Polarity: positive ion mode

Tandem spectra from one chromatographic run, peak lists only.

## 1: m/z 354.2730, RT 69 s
peak               m/z                RelativeIntensity
========================================================
1                  67.056             30
2                  74.064             92
3                  77.043             22
4                  79.059             24
5                  81.075             55
6                  84.047             18
7                  91.059             52
8                  93.076             32
9                  95.088             100
10                 102.058            94
11                 105.074            36
12                 106.054            50
13                 109.107            47
14                 118.068            27
15                 119.089            33
16                 120.070            81
17                 131.056            19
18                 131.092            18
19                 136.068            39
20                 138.136            22
21                 152.108            38
22                 159.084            39

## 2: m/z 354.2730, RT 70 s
peak               m/z                RelativeIntensity
========================================================
1                  67.060             35
2                  74.063             96
3                  77.039             44
4                  79.058             36
5                  81.073             90
6                  83.055             16
7                  88.043             41
8                  91.059             67
9                  93.076             37
10                 95.088             87
11                 102.060            100
12                 103.059            33
13                 105.075            23
14                 106.054            83
15                 107.090            18
16                 109.106            23
17                 120.069            99
18                 131.092            19
19                 133.104            22
20                 189.116            16
21                 222.150            21
22                 290.257            19

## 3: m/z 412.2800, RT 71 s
peak               m/z                RelativeIntensity
========================================================
1                  70.069             34
2                  91.060             17
3                  105.074            28
4                  112.078            23
5                  121.065            15
6                  124.122            13
7                  131.962            19
8                  133.067            11
9                  133.107            14
10                 142.054            100
11                 144.066            18
12                 144.087            20
13                 146.072            21
14                 146.107            13
15                 161.103            74
16                 172.109            19
17                 183.098            15
18                 294.233            15
19                 297.255            13
20                 349.181            14
21                 350.278            21
22                 412.277            39

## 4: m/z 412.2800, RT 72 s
peak               m/z                RelativeIntensity
========================================================
1                  70.069             18
2                  86.102             22
3                  98.022             12
4                  105.077            17
5                  116.074            13
6                  121.067            17
7                  124.043            9
8                  133.068            20
9                  142.054            100
10                 146.079            21
11                 147.071            10
12                 161.101            21
13                 163.133            20
14                 184.078            29
15                 291.053            16
16                 293.215            45
17                 305.217            12
18                 311.228            20
19                 350.274            68
20                 351.267            38
21                 394.269            20
22                 412.282            37

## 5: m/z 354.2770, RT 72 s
peak               m/z                RelativeIntensity
========================================================
1                  74.065             85
2                  79.057             38
3                  81.073             64
4                  84.048             37
5                  88.042             35
6                  91.058             69
7                  93.073             38
8                  94.075             19
9                  95.088             95
10                 102.059            62
11                 103.059            36
12                 105.075            31
13                 106.055            44
14                 107.089            24
15                 109.107            33
16                 120.072            100
17                 121.065            39
18                 131.089            20
19                 133.104            23
20                 134.907            22
21                 137.101            17
22                 169.098            18

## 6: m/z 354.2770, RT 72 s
peak               m/z                RelativeIntensity
========================================================
1                  74.063             91
2                  79.059             47
3                  81.068             31
4                  91.059             68
5                  93.073             74
6                  95.089             74
7                  102.058            100
8                  103.059            17
9                  105.076            42
10                 106.054            19
11                 107.053            17
12                 107.087            24
13                 109.105            17
14                 120.071            66
15                 120.091            13
16                 133.112            16
17                 135.090            15
18                 146.069            19
19                 159.086            16
20                 161.106            18
21                 227.889            13
22                 290.262            13

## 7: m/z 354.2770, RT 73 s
peak               m/z                RelativeIntensity
========================================================
1                  67.058             32
2                  74.065             97
3                  79.053             27
4                  81.076             50
5                  91.058             42
6                  93.075             38
7                  95.089             100
8                  96.092             18
9                  98.103             13
10                 102.057            48
11                 105.074            45
12                 106.055            36
13                 107.094            24
14                 109.107            31
15                 120.071            48
16                 120.087            14
17                 131.090            20
18                 134.108            13
19                 135.120            14
20                 141.070            21
21                 159.053            24
22                 159.090            36

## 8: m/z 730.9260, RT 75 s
peak               m/z                RelativeIntensity
========================================================
1                  70.068             38
2                  84.047             39
3                  86.100             23
4                  91.058             10
5                  101.073            14
6                  102.060            40
7                  115.092            100
8                  136.081            100
9                  141.106            20
10                 169.108            12
11                 186.091            11
12                 202.098            11
13                 203.106            16
14                 226.127            65
15                 231.104            12
16                 247.115            15
17                 249.167            21
18                 254.254            13
19                 260.153            10
20                 360.206            14
21                 523.268            14
22                 620.328            11

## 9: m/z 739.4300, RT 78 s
peak               m/z                RelativeIntensity
========================================================
1                  70.069             40
2                  84.048             40
3                  86.100             26
4                  91.060             13
5                  102.060            35
6                  115.092            91
7                  116.094            11
8                  136.080            100
9                  137.082            9
10                 141.109            10
11                 198.129            14
12                 203.106            9
13                 226.125            59
14                 231.106            10
15                 247.119            11
16                 249.168            26
17                 251.241            9
18                 268.271            23
19                 278.157            10
20                 412.230            12
21                 620.328            10
22                 675.457            10

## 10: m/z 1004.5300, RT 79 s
peak               m/z                RelativeIntensity
========================================================
1                  136.080            44
2                  143.087            11
3                  184.213            100
4                  199.080            15
5                  209.196            17
6                  233.101            25
7                  243.249            12
8                  261.093            12
9                  275.110            11
10                 278.122            12
11                 285.262            17
12                 286.112            15
13                 323.241            11
14                 327.276            21
15                 337.265            13
16                 340.267            19
17                 378.285            14
18                 396.291            23
19                 401.140            12
20                 441.280            12
21                 492.329            27
22                 969.481            23

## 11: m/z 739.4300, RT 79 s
peak               m/z                RelativeIntensity
========================================================
1                  70.069             40
2                  84.048             36
3                  86.101             22
4                  91.060             16
5                  102.058            32
6                  115.091            90
7                  119.055            7
8                  136.081            100
9                  141.105            15
10                 181.107            8
11                 198.130            14
12                 226.125            54
13                 227.128            14
14                 231.103            25
15                 243.119            8
16                 246.133            8
17                 247.116            22
18                 249.167            27
19                 260.142            10
20                 268.273            13
21                 389.192            8
22                 412.232            9

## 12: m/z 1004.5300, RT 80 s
peak               m/z                RelativeIntensity
========================================================
1                  136.081            45
2                  171.081            17
3                  184.213            100
4                  185.215            18
5                  209.193            19
6                  233.097            13
7                  261.094            23
8                  275.112            16
9                  278.120            19
10                 285.263            13
11                 286.109            14
12                 309.263            12
13                 320.130            12
14                 327.279            29
15                 348.111            11
16                 378.282            18
17                 396.297            19
18                 431.160            13
19                 459.167            12
20                 492.331            29
21                 493.323            12
22                 986.513            16

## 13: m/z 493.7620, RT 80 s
peak               m/z                RelativeIntensity
========================================================
1                  84.046             18
2                  85.033             13
3                  89.044             12
4                  97.044             14
5                  107.053            33
6                  107.065            17
7                  111.059            15
8                  119.054            31
9                  122.028            16
10                 135.046            11
11                 136.080            82
12                 137.075            14
13                 143.087            17
14                 154.085            14
15                 184.209            100
16                 211.076            12
17                 227.083            16
18                 260.125            14
19                 261.097            15
20                 278.088            20
21                 285.263            23
22                 303.125            15

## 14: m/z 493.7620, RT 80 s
peak               m/z                RelativeIntensity
========================================================
1                  84.048             38
2                  87.056             13
3                  91.060             31
4                  98.067             15
5                  107.053            40
6                  112.042            11
7                  119.054            15
8                  120.092            11
9                  126.055            13
10                 130.058            17
11                 136.062            18
12                 136.081            63
13                 141.071            20
14                 153.071            13
15                 170.101            17
16                 184.212            100
17                 185.056            11
18                 210.227            32
19                 212.972            13
20                 223.068            13
21                 233.100            13
22                 392.187            16

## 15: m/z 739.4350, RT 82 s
peak               m/z                RelativeIntensity
========================================================
1                  70.069             39
2                  84.049             34
3                  86.101             22
4                  91.058             9
5                  102.060            26
6                  115.091            96
7                  116.093            9
8                  136.081            100
9                  137.085            10
10                 141.108            16
11                 198.131            11
12                 226.125            57
13                 231.104            12
14                 246.129            8
15                 247.116            18
16                 249.164            30
17                 260.148            8
18                 268.272            10
19                 382.269            19
20                 398.299            12
21                 620.329            8
22                 675.445            11

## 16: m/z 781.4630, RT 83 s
peak               m/z                RelativeIntensity
========================================================
1                  70.069             24
2                  84.049             11
3                  86.100             5
4                  96.084             3
5                  102.059            7
6                  115.091            26
7                  136.082            28
8                  140.113            44
9                  185.135            100
10                 186.139            6
11                 198.132            7
12                 202.094            4
13                 226.125            32
14                 233.138            4
15                 234.133            4
16                 247.112            11
17                 249.168            7
18                 254.255            8
19                 274.125            4
20                 296.169            7
21                 550.398            8
22                 731.483            4

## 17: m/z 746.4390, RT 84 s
peak               m/z                RelativeIntensity
========================================================
1                  70.068             33
2                  84.049             34
3                  86.100             19
4                  101.076            7
5                  102.059            38
6                  115.091            100
7                  136.081            99
8                  155.123            12
9                  198.130            15
10                 202.092            8
11                 203.110            16
12                 226.127            64
13                 227.130            9
14                 231.106            15
15                 243.121            8
16                 247.114            18
17                 249.169            23
18                 268.273            20
19                 278.159            8
20                 389.192            12
21                 620.331            8
22                 675.448            9

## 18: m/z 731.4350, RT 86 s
peak               m/z                RelativeIntensity
========================================================
1                  70.068             25
2                  84.048             57
3                  84.085             74
4                  86.101             27
5                  91.059             14
6                  101.078            10
7                  102.059            59
8                  110.100            9
9                  115.092            45
10                 129.107            60
11                 136.081            100
12                 137.082            10
13                 198.131            13
14                 202.094            10
15                 203.108            9
16                 226.126            63
17                 231.107            14
18                 247.118            18
19                 249.167            22
20                 274.164            9
21                 389.192            9
22                 620.320            9

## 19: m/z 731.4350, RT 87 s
peak               m/z                RelativeIntensity
========================================================
1                  70.070             26
2                  84.048             34
3                  84.085             46
4                  86.101             19
5                  101.076            9
6                  102.059            43
7                  115.092            53
8                  119.057            13
9                  129.107            56
10                 136.080            100
11                 137.086            11
12                 153.108            8
13                 155.126            9
14                 167.123            8
15                 198.131            19
16                 226.125            69
17                 231.105            13
18                 246.133            12
19                 247.116            17
20                 249.165            25
21                 274.128            10
22                 620.322            8

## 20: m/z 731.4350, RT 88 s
peak               m/z                RelativeIntensity
========================================================
1                  70.069             35
2                  84.049             28
3                  84.086             40
4                  86.101             22
5                  102.060            43
6                  115.091            60
7                  129.108            29
8                  136.082            100
9                  137.086            10
10                 141.108            10
11                 151.093            8
12                 167.127            8
13                 198.131            10
14                 203.110            12
15                 226.124            35
16                 240.143            8
17                 246.131            9
18                 247.114            13
19                 249.167            13
20                 302.142            9
21                 389.191            8
22                 523.265            10

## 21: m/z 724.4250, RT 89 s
peak               m/z                RelativeIntensity
========================================================
1                  70.069             28
2                  84.049             29
3                  86.101             18
4                  91.059             9
5                  101.076            7
6                  102.059            31
7                  115.091            92
8                  119.052            8
9                  136.081            100
10                 141.107            13
11                 198.132            10
12                 202.095            6
13                 203.110            8
14                 226.126            49
15                 231.106            11
16                 246.132            6
17                 247.118            14
18                 249.168            20
19                 368.290            6
20                 389.193            8
21                 620.325            7
22                 645.444            12

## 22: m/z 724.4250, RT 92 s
peak               m/z                RelativeIntensity
========================================================
1                  70.069             38
2                  84.048             27
3                  86.100             22
4                  91.059             11
5                  102.059            39
6                  115.091            90
7                  136.081            100
8                  137.082            8
9                  141.109            14
10                 181.108            7
11                 198.128            10
12                 203.107            8
13                 208.113            8
14                 226.126            49
15                 231.106            10
16                 246.133            7
17                 247.117            16
18                 249.168            18
19                 389.192            8
20                 523.270            7
21                 620.325            7
22                 645.440            15

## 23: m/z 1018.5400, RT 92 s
peak               m/z                RelativeIntensity
========================================================
1                  136.082            54
2                  171.083            14
3                  198.229            100
4                  224.246            13
5                  233.102            16
6                  261.094            12
7                  278.123            15
8                  286.111            13
9                  299.277            14
10                 314.107            13
11                 323.281            12
12                 330.115            11
13                 337.259            13
14                 341.290            21
15                 347.143            11
16                 354.285            17
17                 392.302            13
18                 410.315            22
19                 506.344            12
20                 507.336            12
21                 517.344            10
22                 983.495            13

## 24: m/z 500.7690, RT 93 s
peak               m/z                RelativeIntensity
========================================================
1                  84.046             16
2                  91.057             43
3                  99.059             13
4                  102.059            16
5                  107.053            15
6                  108.054            11
7                  111.060            16
8                  119.051            19
9                  127.056            12
10                 136.080            68
11                 147.050            13
12                 157.065            15
13                 172.087            15
14                 191.085            12
15                 198.229            100
16                 215.095            19
17                 224.245            21
18                 228.745            13
19                 234.095            14
20                 292.237            12
21                 306.118            11
22                 422.152            24

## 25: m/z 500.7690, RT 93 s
peak               m/z                RelativeIntensity
========================================================
1                  84.050             28
2                  91.057             12
3                  93.080             11
4                  107.054            15
5                  119.051            27
6                  125.075            16
7                  135.046            10
8                  136.081            100
9                  137.041            12
10                 146.058            18
11                 147.048            12
12                 184.211            11
13                 191.124            17
14                 198.058            20
15                 198.229            91
16                 199.084            10
17                 199.230            24
18                 204.080            12
19                 213.157            10
20                 217.059            13
21                 286.127            11
22                 320.047            18

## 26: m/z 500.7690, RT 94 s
peak               m/z                RelativeIntensity
========================================================
1                  74.061             24
2                  84.049             38
3                  91.055             14
4                  97.082             15
5                  105.036            14
6                  107.055            16
7                  116.080            10
8                  125.060            16
9                  134.066            18
10                 136.080            100
11                 146.062            13
12                 164.077            23
13                 167.047            22
14                 170.063            12
15                 188.080            20
16                 198.228            99
17                 199.232            16
18                 205.107            10
19                 230.078            19
20                 240.237            19
21                 285.094            12
22                 314.047            12

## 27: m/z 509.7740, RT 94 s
peak               m/z                RelativeIntensity
========================================================
1                  74.064             8
2                  81.074             8
3                  84.049             16
4                  91.057             12
5                  107.055            26
6                  116.077            7
7                  119.054            12
8                  125.074            9
9                  136.081            100
10                 146.069            10
11                 153.073            9
12                 157.066            7
13                 170.157            8
14                 184.213            18
15                 188.079            13
16                 198.229            69
17                 199.078            9
18                 199.232            8
19                 208.067            7
20                 224.244            7
21                 233.099            9
22                 278.122            7

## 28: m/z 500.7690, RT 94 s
peak               m/z                RelativeIntensity
========================================================
1                  83.090             8
2                  84.051             13
3                  85.039             8
4                  91.056             10
5                  99.061             8
6                  102.061            14
7                  105.073            17
8                  107.055            30
9                  108.057            10
10                 119.055            18
11                 121.104            15
12                 125.083            9
13                 136.081            100
14                 137.087            8
15                 146.065            16
16                 147.046            18
17                 153.071            14
18                 171.079            12
19                 182.072            16
20                 188.077            10
21                 198.228            64
22                 233.100            12

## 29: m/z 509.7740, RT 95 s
peak               m/z                RelativeIntensity
========================================================
1                  84.049             14
2                  87.060             9
3                  91.057             28
4                  97.107             6
5                  102.058            8
6                  107.054            13
7                  119.054            15
8                  125.079            11
9                  136.081            100
10                 137.083            10
11                 146.066            11
12                 170.159            8
13                 181.069            8
14                 184.214            15
15                 198.230            60
16                 199.231            7
17                 216.072            7
18                 217.090            6
19                 233.101            7
20                 261.098            9
21                 268.103            9
22                 286.118            7

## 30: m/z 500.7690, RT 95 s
peak               m/z                RelativeIntensity
========================================================
1                  74.063             9
2                  84.048             14
3                  87.061             11
4                  91.061             10
5                  98.068             10
6                  107.056            12
7                  109.102            9
8                  111.079            10
9                  119.055            32
10                 126.069            12
11                 129.068            9
12                 132.110            19
13                 136.082            100
14                 146.063            11
15                 149.040            11
16                 157.066            11
17                 198.230            63
18                 199.076            11
19                 199.230            18
20                 219.084            13
21                 233.107            8
22                 410.296            9
